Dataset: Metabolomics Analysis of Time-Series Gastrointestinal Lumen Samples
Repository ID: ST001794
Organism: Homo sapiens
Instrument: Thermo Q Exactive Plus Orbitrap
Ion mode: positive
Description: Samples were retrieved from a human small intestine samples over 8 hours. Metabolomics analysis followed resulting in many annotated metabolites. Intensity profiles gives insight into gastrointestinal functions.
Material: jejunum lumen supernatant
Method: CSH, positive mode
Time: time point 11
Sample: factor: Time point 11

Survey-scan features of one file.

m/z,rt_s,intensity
805.0555,308,1.4e5
836.5432,308,1.3e5
1160.8435,308,1.2e5
179.8968,308,1.2e5
773.5694,309,5.5e5
179.6457,309,5.1e5
875.5511,309,4.1e5
808.0654,309,4.0e5
179.6508,309,3.5e5
184.8904,309,2.4e5
1200.3532,309,2.2e5
842.0594,309,2.2e5
125.0003,309,1.7e5
184.8955,309,1.6e5
179.4001,309,7.8e5
214.0354,309,6.6e5
184.0742,309,6.2e5
1434.1802,309,6.0e5
1131.8624,309,4.1e5
768.5549,309,2.7e5
1126.8491,309,2.5e5
1128.3512,309,2.2e5
717.9530,309,2.2e5
775.6464,309,1.8e5
350.2950,309,1.7e5
623.3884,309,1.7e5
712.3180,309,1.4e5
536.5057,309,1.4e5
185.1416,309,1.2e5
797.5340,310,3.1e5
804.5538,310,2.3e5
770.5607,310,1.8e5
159.0273,310,1.5e5
383.3687,310,8.0e5
742.5850,310,6.0e5
876.5539,310,1.9e5
540.1634,310,1.8e5
943.5384,310,1.7e5
801.5460,310,1.5e5
699.5837,310,1.4e5
784.5889,310,3.8e5
125.1078,310,3.6e5
556.5322,310,2.6e5
449.3394,310,2.1e5
409.3845,310,2.0e5
294.2440,310,1.5e5
865.5226,310,1.2e5
198.1967,310,1.2e5
236.1686,311,3.2e5
196.1802,311,1.8e5
214.1169,311,1.6e5
562.5223,311,1.5e5
960.6666,312,5.8e5
198.1775,312,2.9e5
554.5166,312,6.3e5
965.6214,312,4.1e5
435.3612,312,3.3e5
577.5022,312,1.7e5
395.3691,313,1.8e5
576.4986,314,4.1e5
214.0678,314,1.9e5
764.5683,314,1.3e5
213.2331,314,1.2e5
694.4988,314,7.1e5
708.5145,314,6.2e5
652.4520,314,5.7e5
607.3935,314,4.7e5
141.1392,314,1.3e5
214.1461,315,6.6e5
586.4410,315,3.9e5
687.5618,315,2.5e5
673.5459,315,2.5e5
629.3759,315,2.2e5
680.4836,315,1.3e5
237.0774,315,1.3e5
773.5918,315,1.2e5
624.4204,315,1.9e5
196.1810,315,1.8e5
631.4993,315,1.7e5
214.0644,315,1.6e5
509.5062,316,1.5e5
772.5906,316,2.8e5
415.2741,316,2.0e5
214.1130,316,2.0e5
138.0919,316,1.2e5
409.3846,317,1.8e5
746.5720,317,1.4e5
130.1618,318,1.3e5
197.1682,318,1.2e5
547.4018,319,5.9e5
592.4600,319,4.8e5
784.5891,319,4.6e5
569.3837,319,3.7e5
540.8915,319,2.5e5
214.1062,319,4.5e5
634.5067,319,3.6e5
429.3743,319,3.3e5
452.3641,319,3.1e5
445.3694,319,2.7e5
648.5231,319,2.1e5
724.5726,319,1.5e5
196.1599,319,1.5e5
196.1802,319,1.4e5
702.5902,319,1.4e5
517.4873,319,1.4e5
778.5546,319,1.2e5
598.8504,319,1.2e5
430.9154,320,4.9e5
420.8867,320,2.5e5
198.1966,320,1.2e5
777.5517,321,2.4e5
294.9402,321,2.3e5
424.8985,321,2.2e5
556.5319,321,2.1e5
578.5139,321,1.4e5
398.8992,321,1.1e5
362.9277,321,4.9e5
608.8792,321,1.7e5
429.2418,322,3.6e5
318.2418,322,2.1e5
218.9207,322,1.8e5
213.2291,322,1.7e5
214.9571,322,1.5e5
178.1346,322,1.2e5
142.0044,322,3.5e5
416.3750,323,1.3e5
546.4878,323,1.5e5
805.6136,323,1.4e5
767.5873,324,8.4e5
139.1235,324,6.6e5
352.8990,324,2.3e5
524.5058,324,2.1e5
396.4216,324,1.6e5
576.4995,324,1.4e5
410.8580,324,1.2e5
511.4143,325,2.8e5
472.9040,325,2.6e5
554.5164,325,2.2e5
466.8870,325,1.9e5
336.2523,325,1.5e5
489.4322,325,8.1e5
768.5922,325,6.6e5
288.9232,325,5.4e5
583.5514,325,4.6e5
605.5530,325,3.3e5
882.6109,325,2.1e5
758.5731,325,2.0e5
800.6585,325,1.6e5
666.5691,325,1.5e5
726.5904,325,1.4e5
765.6208,325,1.3e5
216.9236,326,4.7e5
214.0341,326,6.8e5
196.1807,326,1.7e5
214.9577,326,1.5e5
357.3013,326,1.3e5
279.2332,327,1.6e5
363.2909,327,1.4e5
339.3465,327,1.3e5
568.4964,327,3.6e5
774.6131,327,3.1e5
220.9352,327,2.7e5
158.9647,327,2.6e5
779.5671,327,2.3e5
278.8945,327,2.2e5
784.5881,327,2.1e5
606.5563,327,1.5e5
573.4899,327,1.2e5
356.9108,328,3.0e5
770.6178,328,2.6e5
794.6089,328,2.6e5
715.6012,328,2.3e5
664.5299,328,2.3e5
720.5564,328,1.8e5
564.5373,328,1.4e5
590.5169,328,7.6e5
214.1482,328,6.4e5
592.5322,328,6.0e5
538.5216,328,5.8e5
798.6052,328,4.4e5
624.4204,328,4.4e5
652.4519,328,3.9e5
672.5589,328,3.4e5
214.0714,328,3.1e5
588.5013,328,2.8e5
320.2574,328,2.6e5
140.0688,328,2.3e5
560.5048,328,2.2e5
570.5480,328,2.1e5
520.4382,328,1.8e5
534.8749,328,1.8e5
763.6057,328,1.5e5
890.6598,328,1.4e5
629.3754,328,1.2e5
541.5406,329,5.8e5
694.4989,329,5.0e5
708.5143,329,4.6e5
788.5911,329,4.0e5
217.1057,329,1.6e5
346.8822,329,1.6e5
1258.7929,329,1.5e5
196.1621,329,1.3e5
786.6481,329,1.3e5
225.2101,329,2.1e5
488.8745,329,2.0e5
198.1967,329,1.5e5
197.1682,329,1.2e5
422.3281,330,1.7e5
548.4692,330,1.4e5
210.0592,330,1.3e5
931.4917,330,2.0e5
196.1812,330,1.9e5
853.4742,330,1.6e5
158.0352,330,1.2e5
214.0320,331,6.3e5
300.1459,331,4.8e5
756.5546,331,2.2e5
826.6739,331,1.4e5
863.5038,331,4.0e5
283.2757,331,2.6e5
618.5473,331,1.3e5
214.1450,332,5.7e5
298.2753,332,1.6e5
1181.7800,332,1.4e5
366.3745,332,1.3e5
423.4001,332,7.1e5
242.1218,332,2.3e5
371.3172,332,2.0e5
385.3807,332,1.3e5
164.1369,332,1.2e5
310.2389,332,1.2e5
170.1181,332,1.2e5
296.2597,333,7.7e5
1524.0790,333,7.5e5
280.2646,333,7.3e5
236.1685,333,6.3e5
564.5375,333,6.1e5
1546.0594,333,4.6e5
144.8815,333,4.6e5
214.1062,333,4.3e5
343.3333,333,3.8e5
192.1404,333,3.7e5
1519.1215,333,3.5e5
327.2908,333,3.2e5
241.1745,333,3.1e5
144.8851,333,2.8e5
1192.8074,333,2.7e5
359.3283,333,2.6e5
192.1464,333,2.5e5
465.3787,333,2.4e5
294.2441,333,2.4e5
350.2554,333,2.3e5
450.3596,333,2.2e5
441.4107,333,2.2e5
795.5871,333,2.2e5
1568.0398,333,2.1e5
789.5010,333,2.1e5
824.6411,333,2.0e5
481.2944,333,1.9e5
315.2114,333,1.8e5
192.3920,333,1.7e5
145.1324,333,1.7e5
1220.8365,333,1.4e5
757.5581,333,1.4e5
312.2546,333,1.4e5
475.4167,333,4.7e5
341.3178,333,2.6e5
258.0987,333,2.0e5
419.3538,333,1.9e5
576.5374,333,1.9e5
304.1820,333,1.9e5
494.4131,333,1.8e5
214.0679,333,1.7e5
562.5220,333,1.5e5
291.2442,333,1.5e5
302.1416,333,1.4e5
124.0874,333,1.3e5
603.5205,333,1.3e5
151.0971,334,2.0e5
788.6280,334,1.4e5
190.1438,334,1.3e5
142.9968,335,2.7e5
1264.9015,335,1.7e5
297.2632,335,1.6e5
782.5698,335,8.4e5
1221.8359,335,2.4e5
1199.7793,335,6.5e5
497.3984,336,3.3e5
438.3502,336,3.3e5
435.3235,336,5.0e5
1215.7540,336,2.5e5
172.2067,336,2.1e5
850.5582,336,1.7e5
130.1618,336,1.3e5
513.3727,336,1.2e5
215.1058,337,1.2e5
449.3394,337,2.8e5
187.0624,338,3.2e5
803.5994,338,1.4e5
198.1967,338,1.4e5
430.2451,338,1.2e5
214.0347,338,7.2e5
159.0273,338,1.2e5
566.4828,340,7.4e5
561.5276,340,2.0e5
582.4567,340,1.2e5
522.5995,340,1.2e5
142.0043,340,3.7e5
139.1235,341,6.7e5
608.5277,341,2.0e5
563.4696,342,3.4e5
480.3975,343,2.7e5
650.5746,343,1.4e5
786.6045,343,5.4e5
780.5994,343,3.7e5
639.6428,343,2.8e5
625.6274,343,2.7e5
576.4776,343,1.5e5
753.5519,343,1.4e5
336.2522,344,1.5e5
383.3648,344,1.3e5
362.9278,344,5.1e5
214.1509,344,4.5e5
758.6174,344,3.2e5
630.5480,344,1.4e5
320.2574,345,2.9e5
748.5893,345,2.3e5
801.6681,345,1.7e5
422.3282,345,1.5e5
880.6213,345,1.4e5
469.3309,345,1.4e5
826.6792,345,1.3e5
346.8826,345,1.3e5
214.0680,345,1.4e5
153.1392,346,1.8e5
297.2914,346,1.5e5
214.0636,346,1.4e5
131.1629,346,7.1e5
214.1441,346,4.0e5
142.0044,346,3.7e5
534.8746,346,1.3e5
214.0307,346,5.6e5
216.9236,346,4.4e5
228.1057,346,2.8e5
800.6636,346,1.8e5
122.0970,347,1.2e5
745.6246,348,1.4e5
669.5610,348,1.4e5
288.9233,349,5.0e5
564.5375,349,1.4e5
586.5195,349,2.0e5
196.1621,349,1.9e5
436.3291,349,1.6e5
144.1752,349,1.5e5
158.9647,350,2.8e5
792.5997,350,4.8e5
770.6178,350,1.9e5
131.1634,351,7.2e5
180.1026,351,1.4e5
198.1968,351,1.4e5
721.5183,351,4.0e5
936.7533,351,1.5e5
675.4564,352,3.3e5
187.0583,352,2.2e5
214.0648,352,1.5e5
547.3477,352,3.8e5
800.6198,352,4.5e5
941.7096,352,2.2e5
964.7857,352,1.7e5
603.3138,352,1.6e5
610.4162,352,1.3e5
722.5213,352,1.2e5
214.1480,353,6.7e5
135.1021,353,5.9e5
352.8991,353,2.4e5
159.0271,353,1.4e5
748.5459,353,1.3e5
424.8984,353,2.0e5
278.8945,353,1.5e5
188.0548,355,3.5e5
488.8744,355,1.8e5
356.9108,355,2.7e5
213.2288,355,1.6e5
214.0679,356,1.6e5
158.1910,356,1.4e5
560.4734,356,7.4e5
532.4416,356,7.1e5
602.5182,356,3.4e5
540.8916,356,2.4e5
515.4149,356,2.0e5
668.6213,356,1.6e5
616.5357,356,1.4e5
530.8627,356,1.3e5
537.5377,357,6.4e5
429.2418,357,5.6e5
721.5636,357,5.5e5
430.9154,357,5.5e5
540.5373,357,4.7e5
562.5193,357,4.2e5
420.8867,357,3.1e5
